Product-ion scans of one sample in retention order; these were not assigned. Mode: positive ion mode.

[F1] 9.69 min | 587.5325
x:245.1097 | h:7
x:246.1122 | h:1
x:301.1383 | h:2
x:341.2975 | h:2
x:585.3997 | h:26
x:587.5342 | h:100

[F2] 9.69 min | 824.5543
x:86.0949 | h:5
x:146.9787 | h:12
x:184.0694 | h:100
x:185.0728 | h:6
x:638.4681 | h:5
x:639.4780 | h:13
x:640.4854 | h:5
x:641.4940 | h:15
x:642.5027 | h:6
x:643.4507 | h:6
x:762.4563 | h:5
x:763.4709 | h:8
x:765.4836 | h:12
x:766.4860 | h:5
x:808.5613 | h:5
x:821.5283 | h:5
x:822.5419 | h:12
x:824.5564 | h:16

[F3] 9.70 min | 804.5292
x:86.0945 | h:7
x:146.9785 | h:46
x:184.0693 | h:100
x:185.0719 | h:6
x:601.5052 | h:6
x:603.5194 | h:8
x:621.4677 | h:7
x:623.4838 | h:17
x:624.4900 | h:6
x:625.5012 | h:18
x:626.5034 | h:5
x:745.4581 | h:8
x:747.4742 | h:17
x:748.4788 | h:7
x:749.4897 | h:22
x:750.4933 | h:6
x:784.5635 | h:4
x:804.5287 | h:9

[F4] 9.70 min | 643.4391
x:255.2299 | h:3
x:283.2562 | h:16
x:284.2565 | h:3
x:311.2849 | h:4
x:313.2682 | h:6
x:331.1834 | h:4
x:333.1982 | h:15
x:335.2130 | h:26
x:389.2205 | h:7
x:391.2372 | h:19
x:392.2357 | h:4
x:640.4351 | h:4
x:640.4816 | h:5
x:640.5770 | h:6
x:641.4095 | h:7
x:641.4651 | h:8
x:641.5602 | h:4
x:643.4379 | h:100

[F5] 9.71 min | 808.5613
x:86.0950 | h:8
x:146.9784 | h:58
x:184.0692 | h:100
x:185.0726 | h:7
x:601.5027 | h:5
x:603.5182 | h:9
x:604.5220 | h:4
x:623.4832 | h:15
x:624.4865 | h:6
x:625.4999 | h:23
x:626.5045 | h:9
x:747.4749 | h:15
x:748.4777 | h:6
x:749.4891 | h:25
x:750.4939 | h:11
x:751.5030 | h:5
x:806.5462 | h:21
x:808.5602 | h:38

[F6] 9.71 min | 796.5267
x:86.0947 | h:7
x:146.9786 | h:14
x:184.0694 | h:100
x:185.0730 | h:6
x:613.4639 | h:28
x:614.4694 | h:13
x:615.4790 | h:7
x:617.4386 | h:4
x:737.4548 | h:27
x:738.4561 | h:12
x:739.4667 | h:9
x:796.5291 | h:19

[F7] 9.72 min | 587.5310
x:245.1076 | h:3
x:246.1116 | h:1
x:301.1299 | h:1
x:331.1776 | h:1
x:585.3973 | h:21
x:587.5333 | h:100

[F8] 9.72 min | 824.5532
x:86.0950 | h:5
x:146.9788 | h:14
x:184.0690 | h:100
x:185.0721 | h:6
x:638.4675 | h:5
x:639.4776 | h:14
x:640.4834 | h:5
x:641.4943 | h:15
x:642.4980 | h:5
x:643.4512 | h:6
x:763.4669 | h:10
x:765.4830 | h:12
x:766.4853 | h:6
x:767.4404 | h:5
x:808.5661 | h:5
x:821.5305 | h:5
x:822.5377 | h:10
x:824.5583 | h:14

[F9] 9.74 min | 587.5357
x:245.1079 | h:5
x:275.1586 | h:3
x:301.1331 | h:2
x:302.1386 | h:1
x:341.2987 | h:1
x:585.3979 | h:14
x:587.5353 | h:100

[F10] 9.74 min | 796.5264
x:86.0949 | h:4
x:146.9782 | h:14
x:184.0692 | h:100
x:185.0713 | h:4
x:613.4647 | h:27
x:614.4661 | h:13
x:615.4752 | h:5
x:735.5091 | h:5
x:737.4530 | h:29
x:738.4580 | h:14
x:739.4665 | h:7
x:796.5264 | h:23

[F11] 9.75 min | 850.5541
x:146.9784 | h:24
x:184.0691 | h:100
x:597.4684 | h:9
x:665.4936 | h:22
x:666.4945 | h:11
x:667.5063 | h:18
x:668.5115 | h:10
x:721.4608 | h:15
x:723.4732 | h:8
x:780.5317 | h:43
x:781.5349 | h:17
x:782.5453 | h:21
x:783.5479 | h:10
x:789.4825 | h:21
x:790.4878 | h:11
x:791.4987 | h:18
x:848.5527 | h:23
x:850.5663 | h:19

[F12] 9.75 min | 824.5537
x:86.0945 | h:5
x:146.9788 | h:14
x:184.0691 | h:100
x:185.0724 | h:5
x:638.4667 | h:5
x:639.4789 | h:16
x:640.4838 | h:6
x:641.4940 | h:14
x:642.4947 | h:5
x:643.4512 | h:7
x:763.4667 | h:9
x:765.4825 | h:12
x:766.4868 | h:6
x:767.4470 | h:6
x:808.5629 | h:6
x:821.5250 | h:5
x:822.5392 | h:14
x:824.5567 | h:15

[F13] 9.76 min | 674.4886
x:184.0683 | h:4
x:284.2590 | h:3
x:312.2896 | h:3
x:333.1969 | h:3
x:335.2100 | h:39
x:336.2127 | h:6
x:339.2834 | h:5
x:391.2354 | h:15
x:392.2397 | h:3
x:670.4542 | h:3
x:671.3562 | h:3
x:671.4644 | h:51
x:672.4014 | h:4
x:672.4691 | h:17
x:674.4868 | h:100

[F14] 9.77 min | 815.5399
x:146.9777 | h:5
x:184.0692 | h:100
x:185.0731 | h:7
x:812.5022 | h:5
x:815.5406 | h:33

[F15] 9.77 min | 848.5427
x:146.9786 | h:29
x:184.0690 | h:100
x:597.4700 | h:12
x:663.4803 | h:17
x:665.4934 | h:29
x:667.5092 | h:19
x:721.4618 | h:16
x:780.5311 | h:44
x:781.5325 | h:22
x:782.5456 | h:31
x:783.5496 | h:12
x:787.4633 | h:15
x:789.4797 | h:26
x:790.4871 | h:15
x:791.4966 | h:18
x:845.5873 | h:12
x:846.5374 | h:14
x:848.5529 | h:29

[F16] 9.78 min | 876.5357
x:146.9778 | h:89
x:184.0688 | h:75
x:671.4808 | h:23
x:689.4963 | h:27
x:691.5076 | h:26
x:693.4672 | h:89
x:694.4719 | h:53
x:749.4882 | h:26
x:806.5497 | h:46
x:808.5634 | h:100
x:809.5637 | h:42
x:814.4833 | h:23
x:815.4985 | h:32
x:817.4579 | h:51
x:818.4619 | h:32
x:873.5619 | h:57
x:874.5659 | h:53
x:876.5307 | h:81

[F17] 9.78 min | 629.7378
x:226.9489 | h:5
x:626.4417 | h:4
x:627.4378 | h:13
x:627.4911 | h:4
x:627.8908 | h:3
x:629.7374 | h:100

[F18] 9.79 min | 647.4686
x:313.2664 | h:2
x:315.1889 | h:1
x:335.2102 | h:11
x:336.2151 | h:2
x:337.2199 | h:1
x:391.2362 | h:7
x:392.2387 | h:2
x:507.3528 | h:1
x:533.3662 | h:1
x:644.0827 | h:1
x:644.4166 | h:2
x:644.7526 | h:1
x:645.0861 | h:1
x:645.4479 | h:1
x:647.4683 | h:100

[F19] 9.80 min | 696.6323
x:311.2872 | h:100
x:312.2906 | h:22
x:696.6323 | h:27

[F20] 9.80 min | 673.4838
x:283.2554 | h:6
x:284.2588 | h:7
x:285.2637 | h:2
x:311.2861 | h:4
x:312.2892 | h:6
x:313.2923 | h:2
x:333.1944 | h:2
x:334.1953 | h:2
x:335.2101 | h:14
x:336.2131 | h:3
x:359.2106 | h:1
x:391.2345 | h:7
x:669.4525 | h:1
x:670.3897 | h:1
x:670.4537 | h:13
x:670.6066 | h:3
x:671.4672 | h:12
x:673.4835 | h:100

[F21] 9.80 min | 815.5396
x:146.9783 | h:5
x:184.0690 | h:100
x:185.0724 | h:8
x:812.5038 | h:5
x:815.5405 | h:54

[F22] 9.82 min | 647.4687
x:313.2655 | h:2
x:335.2113 | h:13
x:336.2127 | h:2
x:391.2349 | h:8
x:392.2379 | h:2
x:507.3519 | h:1
x:533.3649 | h:1
x:547.3846 | h:1
x:644.0792 | h:1
x:644.4156 | h:1
x:645.4485 | h:1
x:647.4677 | h:100

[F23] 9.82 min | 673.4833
x:283.2560 | h:3
x:284.2592 | h:3
x:285.2628 | h:1
x:311.2882 | h:2
x:312.2916 | h:3
x:313.2955 | h:1
x:333.1942 | h:1
x:335.2104 | h:12
x:336.2122 | h:2
x:337.2220 | h:1
x:339.2793 | h:2
x:391.2341 | h:6
x:392.2383 | h:2
x:670.4555 | h:2
x:670.6055 | h:3
x:671.4655 | h:6
x:671.6105 | h:1
x:673.4830 | h:100

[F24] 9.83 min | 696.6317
x:311.2866 | h:100
x:312.2896 | h:22
x:696.6309 | h:29

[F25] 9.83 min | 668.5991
x:283.2565 | h:89
x:284.2604 | h:20
x:311.2865 | h:100
x:312.2899 | h:26
x:335.2106 | h:8
x:391.2335 | h:5
x:668.6005 | h:44

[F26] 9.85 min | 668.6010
x:283.2567 | h:100
x:284.2594 | h:20
x:311.2871 | h:98
x:312.2908 | h:25
x:335.2108 | h:12
x:339.2816 | h:4
x:391.2340 | h:6
x:668.6017 | h:43

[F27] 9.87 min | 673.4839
x:283.2567 | h:1
x:284.2585 | h:1
x:311.2861 | h:1
x:312.2910 | h:1
x:313.2925 | h:1
x:335.2108 | h:14
x:336.2143 | h:3
x:339.2806 | h:2
x:340.2868 | h:1
x:391.2357 | h:6
x:392.2404 | h:2
x:533.3715 | h:1
x:559.3828 | h:1
x:670.4564 | h:2
x:670.6066 | h:1
x:671.4686 | h:5
x:673.4840 | h:100

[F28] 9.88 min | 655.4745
x:255.2275 | h:2
x:269.2402 | h:4
x:283.2576 | h:13
x:284.2603 | h:2
x:297.2720 | h:6
x:298.2757 | h:1
x:311.2870 | h:7
x:319.2168 | h:6
x:320.2199 | h:1
x:335.2469 | h:1
x:337.2647 | h:3
x:375.2438 | h:4
x:376.2459 | h:1
x:652.4468 | h:2
x:653.4180 | h:3
x:653.4556 | h:4
x:653.9116 | h:1
x:655.4744 | h:100

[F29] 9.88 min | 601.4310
x:285.2355 | h:4
x:317.2000 | h:19
x:318.1988 | h:2
x:373.2274 | h:8
x:374.2303 | h:2
x:473.2890 | h:3
x:557.4936 | h:2
x:598.4398 | h:2
x:599.4412 | h:2
x:601.4283 | h:100

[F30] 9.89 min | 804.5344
x:86.0947 | h:7
x:146.9785 | h:44
x:184.0691 | h:100
x:185.0728 | h:7
x:601.5062 | h:7
x:603.5188 | h:8
x:619.4576 | h:4
x:623.4839 | h:16
x:624.4882 | h:6
x:625.4995 | h:17
x:626.5037 | h:5
x:747.4751 | h:16
x:748.4775 | h:6
x:749.4894 | h:19
x:750.4907 | h:6
x:784.5649 | h:6
x:802.5160 | h:6
x:804.5291 | h:6

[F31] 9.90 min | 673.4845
x:283.2564 | h:2
x:284.2595 | h:1
x:311.2862 | h:1
x:312.2884 | h:1
x:313.2951 | h:1
x:333.1973 | h:2
x:335.2115 | h:13
x:336.2138 | h:3
x:339.2812 | h:3
x:359.2119 | h:1
x:391.2363 | h:8
x:392.2411 | h:2
x:533.3675 | h:1
x:559.3829 | h:1
x:670.4573 | h:2
x:670.6119 | h:1
x:671.4681 | h:16
x:673.4842 | h:100

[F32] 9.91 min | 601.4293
x:226.9475 | h:3
x:286.2412 | h:2
x:291.1857 | h:2
x:317.2013 | h:19
x:318.2054 | h:4
x:373.2274 | h:10
x:374.2359 | h:3
x:599.4390 | h:4
x:599.5802 | h:2
x:601.4301 | h:100

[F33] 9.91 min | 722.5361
x:184.0693 | h:39
x:185.0733 | h:3
x:578.5107 | h:4
x:655.4746 | h:5
x:719.4707 | h:2
x:722.5360 | h:100

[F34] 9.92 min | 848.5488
x:146.9781 | h:34
x:184.0697 | h:100
x:663.4811 | h:16
x:665.4943 | h:46
x:666.4975 | h:17
x:667.5096 | h:16
x:721.4601 | h:17
x:780.5297 | h:44
x:781.5338 | h:25
x:782.5444 | h:27
x:787.4680 | h:18
x:789.4852 | h:39
x:790.4876 | h:19
x:791.4965 | h:18
x:844.5654 | h:22
x:845.0634 | h:35
x:845.5660 | h:27
x:848.5521 | h:37

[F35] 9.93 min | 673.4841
x:283.2549 | h:2
x:284.2606 | h:3
x:311.2868 | h:3
x:312.2908 | h:3
x:333.1961 | h:9
x:335.2104 | h:14
x:336.2132 | h:3
x:339.2816 | h:4
x:389.2216 | h:4
x:391.2355 | h:8
x:671.4683 | h:58
x:673.4841 | h:100

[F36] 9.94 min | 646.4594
x:313.2665 | h:6
x:333.1962 | h:36
x:334.1996 | h:8
x:335.2076 | h:2
x:335.2502 | h:2
x:389.2198 | h:23
x:390.2242 | h:5
x:391.2300 | h:2
x:643.4572 | h:2
x:646.4568 | h:100

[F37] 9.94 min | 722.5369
x:184.0691 | h:70
x:185.0728 | h:4
x:578.5106 | h:8
x:579.5132 | h:3
x:655.4730 | h:7
x:656.4814 | h:3
x:664.4576 | h:3
x:720.5680 | h:4
x:722.5353 | h:100

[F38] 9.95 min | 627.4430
x:109.1007 | h:1
x:293.2034 | h:2
x:311.2589 | h:2
x:312.2536 | h:2
x:317.2006 | h:13
x:318.2028 | h:3
x:373.2250 | h:11
x:374.2309 | h:3
x:624.0167 | h:3
x:624.0656 | h:2
x:624.4025 | h:4
x:624.7382 | h:1
x:625.4098 | h:2
x:627.4435 | h:100

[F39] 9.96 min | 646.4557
x:293.2023 | h:4
x:313.2673 | h:6
x:314.2679 | h:2
x:333.1964 | h:33
x:334.1979 | h:5
x:335.2071 | h:3
x:339.2810 | h:2
x:389.2202 | h:22
x:390.2213 | h:4
x:391.2313 | h:2
x:643.4382 | h:3
x:643.4758 | h:4
x:644.4476 | h:3
x:644.5150 | h:3
x:646.4565 | h:100

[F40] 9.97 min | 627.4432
x:216.9175 | h:1
x:293.2005 | h:1
x:311.2531 | h:3
x:317.2025 | h:22
x:318.2039 | h:4
x:373.2277 | h:11
x:374.2289 | h:2
x:624.0208 | h:3
x:625.3697 | h:1
x:625.4227 | h:2
x:627.4442 | h:100

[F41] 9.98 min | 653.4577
x:255.2267 | h:1
x:269.2437 | h:2
x:283.2562 | h:6
x:284.2604 | h:1
x:297.2715 | h:4
x:311.2882 | h:3
x:317.2014 | h:19
x:318.2047 | h:3
x:337.2658 | h:3
x:338.2696 | h:1
x:373.2260 | h:8
x:374.2321 | h:2
x:649.7566 | h:1
x:650.4217 | h:1
x:651.4407 | h:1
x:653.4583 | h:100

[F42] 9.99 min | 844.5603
x:86.0948 | h:7
x:146.9788 | h:12
x:184.0692 | h:88
x:185.0726 | h:5
x:663.4816 | h:10
x:664.4786 | h:4
x:665.4955 | h:15
x:666.4928 | h:5
x:721.4573 | h:5
x:780.5314 | h:17
x:781.5288 | h:6
x:785.4449 | h:5
x:787.4644 | h:9
x:788.4666 | h:4
x:789.4847 | h:13
x:841.5562 | h:8
x:842.5663 | h:13
x:844.5622 | h:100

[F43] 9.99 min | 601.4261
x:226.9451 | h:6
x:285.2404 | h:6
x:317.1998 | h:18
x:373.2292 | h:9
x:599.4220 | h:4
x:601.4276 | h:100

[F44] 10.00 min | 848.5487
x:146.9783 | h:28
x:184.0689 | h:53
x:663.4771 | h:11
x:665.4933 | h:28
x:666.4967 | h:13
x:669.4661 | h:18
x:780.5320 | h:22
x:781.5406 | h:13
x:782.5435 | h:16
x:787.4680 | h:11
x:789.4828 | h:23
x:793.4585 | h:12
x:844.5633 | h:52
x:845.0619 | h:100
x:845.5663 | h:60
x:846.0682 | h:24
x:846.5574 | h:15
x:848.5570 | h:24

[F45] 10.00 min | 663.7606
x:283.2556 | h:92
x:293.2040 | h:5
x:311.2874 | h:100
x:312.2885 | h:5
x:339.2821 | h:4
x:660.4736 | h:5
x:661.4746 | h:14
x:663.7630 | h:25

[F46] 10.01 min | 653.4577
x:269.2405 | h:1
x:283.2563 | h:3
x:297.2729 | h:2
x:311.2874 | h:2
x:317.2007 | h:21
x:318.2041 | h:4
x:319.2139 | h:1
x:337.2656 | h:3
x:373.2253 | h:9
x:374.2286 | h:2
x:653.4590 | h:100

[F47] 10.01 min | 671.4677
x:283.2567 | h:80
x:284.2601 | h:18
x:311.2873 | h:78
x:312.2903 | h:20
x:333.1956 | h:12
x:389.2208 | h:5
x:668.6031 | h:35
x:669.6039 | h:19
x:671.4686 | h:100

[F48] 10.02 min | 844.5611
x:146.9780 | h:5
x:184.0696 | h:58
x:185.0725 | h:4
x:663.4750 | h:8
x:664.4840 | h:4
x:665.4943 | h:10
x:666.4976 | h:4
x:721.4572 | h:3
x:776.4966 | h:3
x:780.5312 | h:10
x:781.5399 | h:3
x:787.4660 | h:8
x:788.4755 | h:4
x:789.4855 | h:12
x:790.4899 | h:4
x:841.5524 | h:4
x:842.5625 | h:7
x:844.5630 | h:100

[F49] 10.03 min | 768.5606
x:86.0945 | h:8
x:120.9633 | h:9
x:146.9789 | h:27
x:164.0040 | h:14
x:184.0689 | h:100
x:185.0727 | h:7
x:194.9993 | h:9
x:341.3001 | h:7
x:385.2625 | h:9
x:563.5272 | h:23
x:564.5283 | h:8
x:585.5060 | h:7
x:625.4973 | h:8
x:627.5223 | h:16
x:709.4958 | h:67
x:710.4934 | h:27
x:766.5198 | h:11
x:768.5651 | h:58

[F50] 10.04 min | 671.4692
x:283.2571 | h:100
x:284.2607 | h:22
x:311.2878 | h:87
x:312.2912 | h:23
x:333.1959 | h:7
x:389.2203 | h:5
x:668.6031 | h:38
x:669.6061 | h:22
x:671.4700 | h:67

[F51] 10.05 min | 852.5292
x:146.9786 | h:81
x:184.0690 | h:79
x:647.4855 | h:16
x:665.4930 | h:26
x:666.4958 | h:28
x:667.5099 | h:16
x:669.4679 | h:94
x:670.4716 | h:53
x:781.5356 | h:17
x:782.5504 | h:39
x:789.4832 | h:19
x:790.4860 | h:23
x:791.4949 | h:17
x:793.4575 | h:67
x:794.4622 | h:37
x:849.5571 | h:21
x:850.5675 | h:22
x:852.5295 | h:100

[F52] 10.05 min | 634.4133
x:90.9731 | h:3
x:158.9614 | h:6
x:179.1398 | h:3
x:226.9463 | h:16
x:277.2142 | h:5
x:311.2876 | h:5
x:337.2660 | h:7
x:338.2756 | h:3
x:351.2412 | h:3
x:613.4642 | h:3
x:631.4066 | h:4
x:631.4747 | h:14
x:632.4110 | h:4
x:632.4771 | h:8
x:634.4131 | h:100

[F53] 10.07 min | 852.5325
x:86.0942 | h:13
x:146.9787 | h:76
x:184.0701 | h:63
x:647.4882 | h:15
x:665.4930 | h:23
x:666.4982 | h:23
x:667.5070 | h:16
x:669.4697 | h:95
x:670.4715 | h:44
x:781.5337 | h:18
x:782.5485 | h:33
x:790.4877 | h:19
x:791.5027 | h:18
x:793.4602 | h:66
x:794.4620 | h:31
x:849.5651 | h:22
x:850.5676 | h:18
x:852.5311 | h:100

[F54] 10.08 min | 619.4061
x:277.1368 | h:3
x:290.9128 | h:4
x:393.9605 | h:4
x:413.9678 | h:6
x:415.9697 | h:5
x:455.9698 | h:5
x:475.9784 | h:8
x:477.9812 | h:12
x:539.9910 | h:35
x:558.0027 | h:10
x:616.3912 | h:3
x:616.4510 | h:6
x:616.5560 | h:5
x:617.4276 | h:12
x:619.4043 | h:100

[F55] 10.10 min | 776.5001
x:86.0955 | h:6
x:146.9785 | h:58
x:184.0692 | h:100
x:185.0724 | h:7
x:571.4584 | h:5
x:575.4894 | h:14
x:576.4907 | h:5
x:593.4409 | h:22
x:594.4415 | h:10
x:597.4704 | h:29
x:598.4703 | h:9
x:717.4289 | h:17
x:718.4330 | h:8
x:721.4604 | h:33
x:722.4636 | h:6
x:773.4990 | h:7
x:774.5385 | h:16
x:776.5015 | h:24

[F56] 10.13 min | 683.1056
x:132.0993 | h:4
x:184.0670 | h:8
x:283.2574 | h:5
x:297.2750 | h:7
x:311.2875 | h:100
x:312.2923 | h:15
x:313.2930 | h:5
x:398.3546 | h:44
x:399.3586 | h:8
x:562.4999 | h:4
x:679.4730 | h:21
x:680.4803 | h:33
x:680.5358 | h:10
x:681.4855 | h:24
x:681.5397 | h:9
x:683.1097 | h:67

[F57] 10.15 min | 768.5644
x:120.9627 | h:13
x:146.9786 | h:36
x:164.0047 | h:36
x:184.0688 | h:100
x:563.5266 | h:18
x:564.5276 | h:9
x:585.5112 | h:9
x:603.5140 | h:11
x:624.4924 | h:27
x:625.4994 | h:23
x:627.5169 | h:9
x:709.4969 | h:53
x:710.5031 | h:29
x:723.4793 | h:12
x:727.4453 | h:15
x:765.5068 | h:9
x:766.5220 | h:22
x:768.5665 | h:58

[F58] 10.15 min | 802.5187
x:86.0943 | h:5
x:146.9786 | h:27
x:184.0693 | h:100
x:185.0735 | h:6
x:601.5007 | h:5
x:619.4552 | h:15
x:620.4597 | h:6
x:623.4835 | h:12
x:625.5004 | h:4
x:743.4448 | h:10
x:744.4481 | h:5
x:747.4739 | h:13
x:784.5675 | h:6
x:799.5392 | h:9
x:800.5560 | h:10
x:802.5142 | h:18

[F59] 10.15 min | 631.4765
x:90.9814 | h:3
x:158.9624 | h:8
x:226.9465 | h:13
x:264.2626 | h:3
x:317.2032 | h:3
x:319.2169 | h:12
x:337.2682 | h:3
x:375.2412 | h:3
x:628.4445 | h:22
x:628.7368 | h:6
x:629.0690 | h:11
x:629.4615 | h:62
x:631.4763 | h:100

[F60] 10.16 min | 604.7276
x:226.9464 | h:7
x:265.9576 | h:6
x:291.1884 | h:5
x:313.2660 | h:7
x:319.2205 | h:7
x:375.2190 | h:5
x:601.4277 | h:7
x:601.5096 | h:15
x:602.5089 | h:16
x:604.7284 | h:100

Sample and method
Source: Mus musculus
Instrument: impact
Preparation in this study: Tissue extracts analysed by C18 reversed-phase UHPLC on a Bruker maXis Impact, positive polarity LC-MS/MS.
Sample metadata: treatment: GBS colonization; material: uterus; method: C18 RP-UHPLC positive maXis Impact
